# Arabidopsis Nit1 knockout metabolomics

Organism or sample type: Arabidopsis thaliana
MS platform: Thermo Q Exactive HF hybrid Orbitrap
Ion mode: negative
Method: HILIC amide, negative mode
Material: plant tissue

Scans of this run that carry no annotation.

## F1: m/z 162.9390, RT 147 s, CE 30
61.9870|1000; 116.9197|172.

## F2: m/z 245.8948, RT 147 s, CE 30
61.9870|1000; 199.9013|430; 245.8948|397.

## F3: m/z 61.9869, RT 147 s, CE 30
61.9870|1000.

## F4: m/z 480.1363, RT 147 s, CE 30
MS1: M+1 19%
61.9870|1000.

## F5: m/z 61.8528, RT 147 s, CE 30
61.9870|1000.

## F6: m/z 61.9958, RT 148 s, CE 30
61.9870|1000.

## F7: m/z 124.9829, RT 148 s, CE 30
61.9869|1000; 64.4313|239; 64.9295|254; 78.3576|292; 80.5362|265; 86.5714|298; 92.4070|242; 100.0705|270.

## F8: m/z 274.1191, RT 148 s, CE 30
61.9870|1000.

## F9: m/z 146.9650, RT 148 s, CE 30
61.9870|1000.

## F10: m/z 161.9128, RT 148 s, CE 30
61.9871|124; 115.9196|1000; 161.9128|309.

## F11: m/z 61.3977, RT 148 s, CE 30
61.3966|1000; 61.5816|734; 61.7256|189.

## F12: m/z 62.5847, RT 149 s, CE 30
61.9869|1000; 62.9839|36; 62.9910|10.

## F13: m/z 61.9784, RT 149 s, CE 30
61.9870|1000.

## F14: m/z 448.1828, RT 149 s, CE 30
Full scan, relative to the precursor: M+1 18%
61.9870|1000.

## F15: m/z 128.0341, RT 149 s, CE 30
81.7995|17; 84.0444|18; 128.0343|1000.

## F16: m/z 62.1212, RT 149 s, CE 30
61.9870|1000.

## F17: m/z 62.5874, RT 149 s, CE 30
61.9869|1000; 62.9839|29; 62.9910|9.

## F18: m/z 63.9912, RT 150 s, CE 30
63.9913|1000.

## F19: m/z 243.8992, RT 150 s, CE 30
61.9870|1000; 197.9060|431; 243.8994|401.

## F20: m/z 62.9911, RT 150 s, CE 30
62.9842|1000; 62.9909|301.

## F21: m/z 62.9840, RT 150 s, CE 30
62.9841|1000; 62.9911|311.

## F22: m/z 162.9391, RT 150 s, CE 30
61.9870|1000; 116.9198|173.

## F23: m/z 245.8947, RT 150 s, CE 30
61.9870|1000; 199.9013|447; 245.8948|444.

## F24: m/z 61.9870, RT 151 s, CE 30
61.9870|1000.

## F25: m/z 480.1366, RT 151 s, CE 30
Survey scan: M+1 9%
61.9870|1000.

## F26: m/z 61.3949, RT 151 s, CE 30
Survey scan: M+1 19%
61.3938|763; 61.3977|238; 61.7236|102; 61.8520|1000.

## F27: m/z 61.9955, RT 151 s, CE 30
61.9870|1000.

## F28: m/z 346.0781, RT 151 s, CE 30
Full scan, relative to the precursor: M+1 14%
61.9871|1000.

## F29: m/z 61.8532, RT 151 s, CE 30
61.9870|1000.

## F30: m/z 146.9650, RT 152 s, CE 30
61.9870|1000.

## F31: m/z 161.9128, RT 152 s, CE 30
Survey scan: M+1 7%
61.9871|106; 115.9196|1000; 161.9128|312.

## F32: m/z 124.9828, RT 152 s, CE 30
50.9000|173; 61.0004|232; 61.9871|1000; 90.1296|172.

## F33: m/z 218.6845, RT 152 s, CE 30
59.1157|797; 61.3854|786; 62.4259|790; 69.5019|742; 80.3570|802; 90.3236|1000; 99.0943|840.

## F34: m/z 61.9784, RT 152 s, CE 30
61.9870|1000.

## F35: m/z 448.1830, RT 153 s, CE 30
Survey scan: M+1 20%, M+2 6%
61.9870|1000.

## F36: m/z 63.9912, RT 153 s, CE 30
63.9913|1000.

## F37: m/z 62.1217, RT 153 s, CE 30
61.9870|1000.

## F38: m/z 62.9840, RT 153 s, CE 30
62.9841|1000; 62.9911|309.

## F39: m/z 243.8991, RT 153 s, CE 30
61.9870|1000; 197.9060|416; 243.8994|346.

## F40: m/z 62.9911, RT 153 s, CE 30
62.9841|1000; 62.9910|299.
